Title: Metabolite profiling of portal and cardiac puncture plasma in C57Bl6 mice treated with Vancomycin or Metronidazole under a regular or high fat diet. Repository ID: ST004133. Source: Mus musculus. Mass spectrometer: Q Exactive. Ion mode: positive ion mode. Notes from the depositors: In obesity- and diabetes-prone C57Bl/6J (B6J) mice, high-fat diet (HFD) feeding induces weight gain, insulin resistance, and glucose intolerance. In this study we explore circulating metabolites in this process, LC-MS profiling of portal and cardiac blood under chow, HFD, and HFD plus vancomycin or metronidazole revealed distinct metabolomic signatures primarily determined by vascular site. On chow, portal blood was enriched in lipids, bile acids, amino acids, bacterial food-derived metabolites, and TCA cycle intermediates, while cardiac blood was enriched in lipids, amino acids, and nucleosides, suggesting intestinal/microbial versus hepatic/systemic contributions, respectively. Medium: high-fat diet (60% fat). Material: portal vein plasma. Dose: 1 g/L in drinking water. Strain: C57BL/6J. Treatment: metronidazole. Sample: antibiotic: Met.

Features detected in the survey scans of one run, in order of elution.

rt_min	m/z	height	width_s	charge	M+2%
5.11	631.444	3.4e5	6	2	-
5.11	226.127	2.1e5	4	-	-
5.12	152.056	5.6e5	4	-	-
5.12	602.425	4.8e5	7	2	-
5.12	74.096	1.8e6	1	-	-
5.12	140.999	3.7e5	3	-	-
5.12	202.052	2.3e5	5	-	-
5.12	493.350	2.2e5	6	2	-
5.12	136.061	2.1e5	6	-	-
5.12	342.136	2.1e5	1	-	-
5.13	390.102	1.7e5	5	-	-
5.15	391.098	7.4e5	4	1	-
5.15	307.024	3.5e5	5	-	-
5.15	204.055	5.3e5	6	-	-
5.16	416.282	2.6e5	7	-	-
5.16	239.147	1.4e6	25	-	-
5.16	263.072	7.5e5	12	-	-
5.17	283.173	1.1e6	8	-	-
5.17	573.404	4.8e5	6	2	-
5.17	284.204	3.4e5	17	-	-
5.17	301.203	3.3e5	8	-	-
5.17	711.497	1.9e5	4	2	-
5.17	81.025	4.7e5	2	-	-
5.17	219.025	3.6e5	5	1	-
5.18	80.020	1.7e6	4	-	-
5.18	328.230	3.3e5	8	-	-
5.18	544.384	3.2e5	8	1	-
5.18	682.477	2.8e5	7	1	-
5.18	464.329	1.9e5	2	-	-
5.18	74.096	2.4e6	6	-	-
5.18	300.199	2.3e6	8	-	-
5.18	298.112	1.1e6	8	1	-
5.18	83.060	9.2e5	27	-	-
5.18	166.071	4.4e5	5	-	-
5.18	85.039	2.2e5	25	-	-
5.18	240.151	1.7e5	14	-	-
5.19	320.094	5.3e5	5	1	-
5.19	130.158	9.6e5	10	-	-
5.19	682.979	2.0e5	8	2	-
5.21	653.458	3.6e5	8	2	-
5.23	130.158	9.5e5	2	1	-
5.23	280.148	3.9e5	8	-	-
5.23	256.174	6.1e5	26	-	-
5.23	240.179	4.0e5	66	-	-
5.23	544.886	1.9e5	7	-	-
5.23	103.050	2.0e5	9	-	-
5.24	80.020	1.3e6	2	-	-
5.25	515.363	2.0e5	10	-	-
5.25	140.999	4.1e5	62	-	-
5.25	624.437	4.1e5	8	2	-
5.25	238.092	3.9e5	6	-	-
5.26	74.096	2.5e6	3	-	-
5.26	260.073	1.0e6	8	-	-
5.26	273.046	4.8e5	7	-	-
5.27	80.020	1.2e6	2	-	-
5.27	114.091	2.3e5	62	-	-
5.27	100.075	2.3e5	68	-	-
5.28	223.987	2.4e5	67	-	-
5.28	130.158	9.7e5	5	-	-
5.28	167.073	2.3e5	5	1	-
5.30	257.111	2.8e5	4	-	-
5.30	143.153	2.1e5	24	-	-
5.31	211.042	2.8e5	13	-	-
5.31	595.919	2.8e5	7	2	-
5.32	550.625	6.9e5	4	1	12
5.32	704.490	2.2e5	8	2	-
5.33	595.417	3.3e5	7	-	-
5.33	233.061	6.3e5	8	1	-
5.34	675.470	3.2e5	8	1	-
5.36	158.026	1.2e6	76	-	-
5.36	566.396	2.6e5	8	-	-
5.36	675.971	2.1e5	7	-	-
5.36	196.125	1.8e5	27	-	-
5.37	80.020	9.0e5	5	-	-
5.37	195.084	1.8e5	3	-	-
5.38	74.096	2.8e6	10	-	-
5.39	190.049	3.8e5	3	-	-
5.39	296.043	2.1e5	18	-	-
5.40	244.060	4.1e5	5	-	-
5.40	527.400	1.9e5	4	2	-
5.40	130.158	1.0e6	1	-	-
5.41	646.450	3.1e5	7	2	-
5.41	130.049	2.4e5	10	-	-
5.41	460.308	1.8e5	5	-	-
5.41	220.062	5.4e5	6	-	-
5.41	120.011	4.3e5	5	-	-
5.41	196.153	2.9e5	24	1	-
5.41	144.008	2.8e5	5	-	-
5.41	222.078	2.3e5	6	-	-
5.41	267.135	2.3e5	7	-	-
5.41	173.077	2.2e5	19	-	-
5.41	122.026	2.1e5	4	-	-
5.42	617.429	2.9e5	6	2	-
5.42	726.504	1.8e5	6	2	-
5.43	223.964	2.9e5	5	-	-
5.44	219.009	5.4e5	5	-	-
5.44	203.978	5.4e5	5	-	-
5.44	537.376	1.8e5	7	1	-
5.44	183.112	6.1e5	5	-	-
5.44	122.096	3.8e5	64	-	-
5.44	226.109	3.3e5	5	-	-
5.45	244.077	2.3e6	7	1	-
5.45	83.060	8.1e5	5	-	-
5.45	203.034	2.1e5	6	-	-
5.45	465.166	1.8e5	3	1	-
5.46	155.053	6.5e5	4	-	-
5.47	708.141	9.5e5	4	1	16
5.47	248.062	4.2e5	5	1	-
5.47	697.483	2.2e5	8	2	-
5.48	226.081	1.9e6	5	1	-
5.48	222.096	9.2e5	14	1	-
5.48	181.052	7.9e5	5	1	-
5.48	312.128	4.3e5	4	-	-
5.48	451.154	3.4e5	3	1	-
5.48	112.050	2.9e5	5	-	-
5.48	140.106	2.5e5	15	1	-
5.48	141.003	1.7e5	5	-	-
5.48	798.533	1.7e5	3	1	-
5.49	780.581	7.7e5	9	1	-
5.50	774.535	1.2e6	3	1	-
5.50	160.075	2.5e5	6	-	-
5.50	86.282	1.9e5	3	-	-
5.50	772.520	1.8e5	3	1	-
5.50	524.371	1.7e5	7	-	-
5.51	668.463	2.3e5	8	-	-
5.53	327.199	2.5e5	6	-	-
5.53	668.964	1.8e5	6	-	-
5.53	83.168	1.7e5	3	-	-
5.53	344.225	1.8e6	6	1	3
5.53	216.084	9.7e5	75	-	-
5.54	790.530	1.5e6	3	1	-
5.54	588.409	2.3e5	7	-	-
5.54	792.546	2.3e6	3	1	16
5.54	724.521	2.3e6	3	1	-
5.54	205.067	1.9e6	9	1	-
5.54	549.413	2.3e5	3	2	-
5.56	360.336	1.0e6	4	1	35
5.56	446.293	2.1e5	5	-	-
5.56	387.355	2.0e5	4	1	-
5.56	766.529	2.6e6	4	1	-
5.56	782.598	9.9e5	5	1	-
5.56	136.061	3.9e5	4	-	-
5.56	639.442	2.1e5	7	2	-
5.57	388.391	4.2e5	3	1	-
5.57	428.246	2.3e5	9	1	-
5.57	505.024	1.9e5	6	3	-
5.58	754.567	2.4e6	3	1	14
5.58	83.060	7.9e5	4	-	-
5.58	267.153	6.2e5	6	-	-
5.58	186.075	3.1e5	13	-	-
5.58	84.945	2.3e5	3	-	-
5.59	750.535	2.3e6	3	1	-
5.59	204.085	1.1e6	14	-	-
5.59	130.158	8.6e5	5	-	-
5.59	729.556	3.3e5	3	-	-
5.59	762.498	2.1e5	3	1	-
5.59	214.084	2.5e5	5	-	-
5.60	80.024	1.3e6	7	1	-
5.60	728.552	6.9e5	3	-	-
5.60	474.202	3.8e5	3	-	-
5.60	332.307	2.9e5	6	1	38
5.60	719.495	1.8e5	5	-	-
5.61	74.096	2.5e6	2	-	-
5.61	342.370	1.9e5	3	1	-
5.61	83.060	7.0e5	2	-	-
5.61	726.536	5.9e5	3	1	-
5.61	701.524	2.4e5	3	-	-
5.62	539.046	1.7e5	6	-	-
5.62	745.492	5.4e5	3	1	14
5.62	307.163	3.5e5	3	1	-
5.63	700.521	5.1e5	3	-	-
5.63	276.068	4.2e5	4	1	-
5.63	742.531	2.3e6	3	1	-
5.63	714.306	1.8e5	4	1	-
5.64	758.597	5.0e5	3	1	-
5.64	82.726	2.2e5	3	-	-
5.65	366.289	5.2e5	4	1	33
5.65	690.475	1.7e5	8	-	-
5.65	746.557	1.0e6	3	1	7
5.65	173.091	5.8e5	5	-	-
5.65	185.127	5.3e5	4	1	-
5.65	581.329	3.8e5	3	1	-
5.65	760.612	2.3e5	4	1	16
5.65	730.568	1.7e6	3	1	-
5.66	214.084	2.7e5	3	-	-
5.66	732.583	6.8e5	4	1	13
5.66	162.075	3.4e5	3	-	-
5.66	342.137	2.7e5	2	-	-
5.66	132.076	2.6e5	5	-	-
5.66	202.052	2.6e5	3	-	-
5.66	180.086	2.2e5	4	-	-
5.66	205.051	2.1e5	5	-	-
5.66	126.021	1.9e5	3	-	-
5.66	208.117	1.9e5	3	-	-
5.66	114.066	1.9e5	6	-	-
5.66	394.182	1.7e5	7	1	39
5.67	716.516	2.6e6	3	-	-
5.67	226.142	2.0e5	6	-	-
5.67	245.074	1.8e5	6	-	-
5.68	571.425	2.3e5	3	2	-
5.68	717.519	1.2e6	3	1	-
5.68	677.241	5.0e5	7	1	-
5.68	702.536	3.4e5	3	1	-
5.68	348.323	2.0e5	7	1	-
5.69	270.313	4.2e5	3	-	-
5.69	254.158	3.0e5	12	-	-
5.69	704.552	2.5e5	3	1	15
5.69	80.024	1.2e6	7	1	-
5.69	519.699	1.8e5	9	3	-
5.70	130.158	1.0e6	2	-	-
5.70	83.060	5.9e5	22	-	-
5.71	661.455	1.9e5	7	-	-
5.72	340.355	1.6e6	5	1	2
5.72	374.339	3.8e5	4	1	-
5.72	130.158	1.2e6	1	-	-
5.73	468.438	4.4e5	3	-	-
5.73	262.178	3.4e5	7	1	-
5.73	361.271	2.6e5	3	1	-
5.73	124.086	2.4e5	5	-	-
5.73	335.092	1.8e5	7	-	-
5.74	130.158	1.5e6	1	-	-
5.76	157.060	1.2e6	4	1	-
5.76	139.049	1.9e5	3	-	-
5.77	365.241	2.5e5	3	1	-
5.77	417.072	2.1e5	3	1	-
5.77	368.422	2.5e6	3	1	4
5.77	80.024	1.1e6	3	-	-
5.78	314.339	1.8e5	4	1	-
5.79	346.308	1.6e6	4	1	2
5.79	440.407	8.3e5	3	1	6
5.79	112.050	4.3e5	5	-	-
5.79	312.324	3.7e5	7	1	-
5.80	534.375	2.2e5	6	3	-
5.80	258.107	3.9e5	5	1	-
5.81	130.158	2.7e6	3	-	-
5.81	155.081	3.1e5	4	-	-
5.81	173.091	1.3e6	5	1	-
5.81	516.191	1.3e6	5	1	4
5.81	126.054	1.9e5	54	-	-
5.81	228.267	9.5e5	5	1	-
5.81	163.132	6.8e5	68	-	-
5.82	342.370	8.7e5	4	1	-
5.82	340.391	5.1e5	3	1	-
5.82	593.438	2.2e5	4	2	-
5.83	166.071	1.8e6	1	-	-
5.83	145.169	2.0e5	53	1	-
5.83	490.319	1.9e5	5	-	-
5.84	388.251	1.6e6	5	1	3
5.84	80.024	9.5e5	4	-	-
5.84	358.225	2.2e5	3	1	-
5.85	166.071	2.4e6	1	1	-
5.86	258.277	5.8e5	3	1	-
5.86	188.053	2.6e5	3	-	-
5.87	337.209	3.1e5	4	1	-
5.87	242.282	2.9e5	3	1	-
5.87	173.077	2.3e5	21	-	-
5.88	80.024	9.0e5	17	-	-
5.88	472.272	5.5e5	7	1	-
5.88	312.360	4.8e5	3	1	-
5.88	300.287	4.5e5	3	1	-
5.88	186.221	2.8e5	9	1	-
5.88	214.084	2.8e5	5	-	-
5.89	318.277	2.7e5	5	1	-
5.89	328.318	2.1e5	3	1	-
5.89	81.017	1.8e6	6	-	-
5.89	244.077	8.0e5	5	1	-
5.89	203.051	7.9e5	3	1	-
5.90	169.075	8.7e5	3	1	-
5.90	212.117	3.0e5	3	1	-
5.90	302.303	2.5e5	3	1	-
5.91	314.339	1.8e5	8	-	-
5.91	430.386	2.6e5	3	1	-
5.92	245.184	8.1e5	6	1	-
5.92	246.093	2.3e5	5	-	-
5.92	348.323	6.0e5	6	1	-
5.92	226.142	2.8e5	6	-	-
5.93	570.116	2.4e6	3	1	13
5.93	323.194	5.0e5	4	1	-
5.93	186.050	3.2e5	5	1	-
5.94	284.329	5.2e5	3	1	-
5.94	230.246	1.1e6	3	1	-
5.94	463.472	3.6e5	3	1	-
5.94	275.231	1.9e5	3	-	-
5.95	216.031	1.3e6	5	1	5
5.95	215.249	1.7e5	3	-	-
5.95	112.050	1.3e6	1	-	-
5.95	198.184	4.9e5	71	-	-
5.95	101.070	3.2e5	8	-	-
5.95	615.450	2.3e5	3	2	-
5.96	231.169	1.8e6	5	1	-
5.96	331.037	4.6e5	4	1	9
5.96	402.354	1.9e5	3	1	-
5.96	248.212	3.0e5	4	1	34
5.96	369.136	2.1e5	3	1	-
5.97	278.246	3.6e5	3	1	-
5.98	172.205	2.3e5	3	1	-
5.98	339.204	5.2e5	3	1	-
5.98	79.023	2.5e5	5	-	-
5.98	474.253	1.8e5	3	1	-
5.99	81.017	1.6e6	7	-	-
5.99	487.175	2.7e6	3	1	3
5.99	150.054	2.1e5	4	-	-
6.00	509.157	5.7e5	3	1	-
6.00	314.303	2.7e5	3	1	-
6.00	218.047	1.5e6	4	1	5
6.00	129.065	6.0e5	4	1	-
6.02	87.055	2.9e5	18	-	-
6.02	282.046	3.0e5	3	-	-
6.02	630.164	3.0e5	2	1	-
6.03	182.189	2.5e5	4	1	-
6.03	235.106	1.7e5	3	-	-
6.03	355.120	2.0e5	3	-	-
6.04	465.811	7.6e5	3	1	100
6.04	202.215	6.2e5	3	1	-
6.04	186.221	4.8e5	3	-	-
6.04	469.807	3.1e5	3	-	-
6.04	391.072	2.4e5	3	-	-
6.04	625.546	1.8e5	3	1	-
6.05	353.220	1.8e6	3	1	4
6.05	425.037	4.3e5	4	1	18
6.05	96.769	3.2e5	3	-	-
6.05	463.813	3.0e5	3	-	-
6.05	139.020	2.5e5	3	-	-
6.05	317.130	2.2e5	2	-	-
6.05	773.154	7.1e5	2	1	23
6.05	195.148	3.5e5	3	-	-
6.06	409.063	1.2e6	3	1	10
6.06	611.530	3.1e5	3	1	-
6.06	579.212	2.5e5	3	1	-
6.06	306.240	1.9e5	3	-	-
6.06	100.111	2.1e5	40	-	-
6.07	319.220	2.4e5	3	-	-
6.07	157.169	2.2e5	4	-	-
6.07	302.212	1.8e6	3	1	-
6.07	534.345	2.2e5	4	-	-
6.08	231.115	6.9e5	63	-	-
6.08	246.093	2.1e5	2	-	-
6.08	637.463	2.1e5	4	-	-
6.08	597.516	2.1e5	3	1	-
6.09	83.060	5.1e5	12	-	-
6.09	135.101	2.6e5	68	-	-
6.09	250.078	1.3e6	5	1	-
6.10	144.981	1.8e6	21	1	66
6.10	202.052	5.5e5	4	1	-
6.10	300.197	1.7e6	3	1	-
6.10	432.277	1.4e6	5	1	-
6.11	430.227	8.6e5	4	1	2
6.11	81.017	1.4e6	4	-	-
6.12	274.089	5.8e5	3	1	6
6.12	75.099	2.5e5	32	-	-
6.13	228.096	1.5e6	4	1	-
6.13	628.323	5.9e5	4	1	8
6.13	477.167	3.9e5	3	1	-
6.13	300.287	3.5e5	3	1	-
6.13	136.075	2.8e5	4	-	-
6.14	173.106	8.6e5	3	1	-
6.14	173.077	3.0e5	6	-	-
6.14	139.122	2.7e5	33	-	-
6.15	516.298	1.0e6	6	1	-
6.15	124.086	4.6e5	27	-	-
6.15	206.080	3.7e5	4	1	-
6.15	171.185	3.2e5	36	-	-
6.15	217.103	2.3e5	5	-	-
6.15	292.225	2.3e5	3	1	-
6.15	521.254	1.9e5	5	1	-
6.15	276.197	1.9e5	3	1	-
6.17	102.127	9.2e5	29	-	-
6.17	124.075	4.8e5	3	-	-
6.17	144.174	2.2e5	2	-	-
6.17	145.049	1.9e5	4	-	-
6.17	132.047	1.7e5	3	-	-
6.18	360.147	4.9e5	4	1	-
6.18	101.070	4.7e5	13	-	-
6.18	391.281	2.3e5	70	-	-
6.18	127.038	1.7e5	4	-	-
6.18	86.059	6.7e5	3	-	-
6.18	659.476	1.8e5	2	2	-
6.18	232.062	1.7e6	3	-	-
6.18	274.181	8.6e5	3	-	-
6.18	103.955	1.7e5	2	-	-
6.19	189.122	7.0e5	2	-	-
6.19	354.135	6.1e5	2	-	-
6.19	103.053	1.4e6	1	-	-
6.19	255.078	5.9e5	3	-	-
6.19	247.079	5.5e5	2	-	-
6.19	160.042	2.0e5	1	-	-
6.20	343.121	1.8e6	2	1	-
6.20	546.162	1.1e6	3	-	-
6.20	398.161	5.3e5	2	-	-
6.20	131.059	4.5e5	2	-	-
6.20	77.037	1.7e5	2	-	-
6.20	474.202	1.2e6	3	-	-
6.21	167.015	2.3e6	2	-	-
6.21	78.045	8.2e5	2	-	-
6.21	77.037	1.0e6	3	-	-
6.21	369.381	8.3e5	2	-	-
6.22	123.060	1.3e6	3	-	-
6.23	230.043	1.7e6	2	-	-
6.23	118.064	1.6e6	4	-	-
6.23	408.351	7.1e5	4	-	-
